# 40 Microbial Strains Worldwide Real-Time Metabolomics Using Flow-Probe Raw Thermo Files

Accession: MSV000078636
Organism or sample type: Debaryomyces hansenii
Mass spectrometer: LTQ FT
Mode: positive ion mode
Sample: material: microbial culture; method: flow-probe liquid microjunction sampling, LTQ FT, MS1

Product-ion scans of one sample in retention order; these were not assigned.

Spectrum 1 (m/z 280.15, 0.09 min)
103.86 | 9590; 104.87 | 291; 161.89 | 349; 220.91 | 10000
221.87 | 323; 238.79 | 2354; 244.73 | 1506; 262.93 | 205

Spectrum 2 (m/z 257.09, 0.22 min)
80.68 | 535; 138.86 | 276; 139.91 | 4014; 140.71 | 234
195.96 | 235; 196.75 | 3230; 198.72 | 10000; 199.84 | 1846
212.95 | 323; 238.97 | 1113

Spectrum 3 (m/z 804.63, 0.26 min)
472.27 | 547; 621.51 | 1047; 622.52 | 952; 675.88 | 531
677.43 | 596; 678.45 | 524; 684.31 | 837; 685.70 | 3330
686.52 | 1869; 687.57 | 5977; 688.62 | 5293; 689.43 | 1284
689.97 | 786; 735.57 | 889; 736.52 | 1941; 737.75 | 560
739.31 | 685; 743.68 | 1683; 744.47 | 2111; 745.38 | 10000
746.47 | 8599; 747.63 | 2020; 759.25 | 2703; 760.15 | 1609
761.28 | 1462; 765.71 | 591; 767.47 | 2781; 768.30 | 1406
768.95 | 811; 774.45 | 845; 775.54 | 1052; 781.12 | 927
785.26 | 7300; 786.31 | 5327; 787.36 | 3738; 788.40 | 599

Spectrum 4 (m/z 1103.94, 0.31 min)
928.41 | 644; 984.58 | 6484; 985.53 | 3484; 986.52 | 8335
987.58 | 2810; 988.49 | 840; 1004.18 | 515; 1034.42 | 3030
1042.46 | 2620; 1043.36 | 1814; 1044.31 | 9814; 1045.35 | 6016
1046.16 | 1982; 1046.72 | 704; 1054.46 | 961; 1056.45 | 923
1058.56 | 1814; 1059.52 | 2161; 1064.38 | 1436; 1064.91 | 828
1066.35 | 4238; 1067.18 | 2766; 1068.32 | 977; 1069.08 | 1559
1073.40 | 2415; 1074.05 | 3152; 1074.72 | 1000; 1079.86 | 1370
1080.40 | 797; 1081.07 | 1477; 1083.09 | 632; 1084.28 | 10000
1085.31 | 9443; 1086.39 | 2057; 1087.45 | 525; 1089.52 | 873

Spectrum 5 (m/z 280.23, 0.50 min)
103.88 | 9751; 104.88 | 416; 161.90 | 247; 220.88 | 10000
221.90 | 407; 238.78 | 2725; 244.76 | 1375

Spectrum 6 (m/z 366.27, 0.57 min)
184.88 | 417; 202.93 | 10000; 203.93 | 661; 305.01 | 3184
306.00 | 417; 306.97 | 211; 347.05 | 2556; 348.04 | 390

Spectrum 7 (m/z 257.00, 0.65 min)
80.65 | 481; 138.81 | 225; 139.89 | 2915; 140.82 | 288
195.94 | 225; 196.74 | 3196; 198.75 | 10000; 199.83 | 995
212.94 | 247; 237.95 | 270; 238.93 | 1099

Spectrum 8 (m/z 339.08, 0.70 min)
154.84 | 751; 161.98 | 604; 164.89 | 302; 186.80 | 1478
209.93 | 609; 212.85 | 581; 220.00 | 264; 221.98 | 243
222.89 | 266; 236.86 | 398; 247.26 | 274; 252.82 | 8418
253.83 | 411; 265.13 | 525; 270.76 | 1512; 277.99 | 273
278.90 | 438; 280.03 | 10000; 280.90 | 7588; 281.88 | 773
293.99 | 222; 294.82 | 3245; 296.65 | 7002; 297.73 | 380
301.98 | 228; 302.73 | 3391; 312.69 | 674; 320.04 | 331
320.98 | 804; 322.10 | 351

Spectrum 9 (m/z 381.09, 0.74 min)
176.00 | 616; 186.79 | 557; 191.06 | 1019; 198.94 | 698
210.00 | 1646; 244.83 | 715; 254.74 | 5503; 260.03 | 1509
261.08 | 603; 262.02 | 704; 262.95 | 550; 263.99 | 3669
264.89 | 3052; 265.99 | 541; 274.91 | 515; 282.01 | 566
309.24 | 663; 311.89 | 1696; 312.87 | 5894; 313.97 | 1148
317.99 | 1338; 320.03 | 1687; 320.97 | 4209; 321.99 | 5781
322.88 | 10000; 323.96 | 2703; 334.03 | 754; 336.12 | 1504
337.08 | 1542; 338.07 | 994; 344.88 | 2998; 350.13 | 698
362.01 | 7896; 362.97 | 8838; 364.10 | 3613; 365.09 | 520

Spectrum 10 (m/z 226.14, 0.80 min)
69.89 | 305; 90.77 | 657; 96.74 | 852; 98.70 | 1106
129.00 | 742; 156.93 | 463; 158.83 | 10000; 161.83 | 2080
164.79 | 7710; 166.92 | 618; 179.04 | 211; 181.02 | 289
181.97 | 300; 183.06 | 352; 186.79 | 735; 195.06 | 229
197.06 | 340; 198.11 | 398; 199.10 | 243; 206.92 | 4907
207.95 | 1013; 208.96 | 6650; 209.94 | 1641; 210.88 | 898
211.98 | 287

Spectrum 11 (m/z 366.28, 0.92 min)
184.89 | 333; 202.92 | 10000; 203.92 | 717; 305.01 | 1833
306.03 | 264; 347.04 | 1455; 348.05 | 236

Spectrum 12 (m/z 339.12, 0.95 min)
135.05 | 244; 154.82 | 839; 161.99 | 459; 164.91 | 329
186.80 | 1638; 199.97 | 205; 210.04 | 451; 212.82 | 626
236.87 | 472; 247.25 | 388; 252.84 | 8940; 253.89 | 352
265.15 | 555; 270.75 | 1842; 277.93 | 296; 278.86 | 382
280.01 | 10000; 280.92 | 7637; 281.87 | 753; 294.81 | 3586
296.23 | 1373; 296.76 | 5542; 297.74 | 348; 302.00 | 258
302.76 | 2754; 312.72 | 774; 319.99 | 310; 320.93 | 1012
322.10 | 389
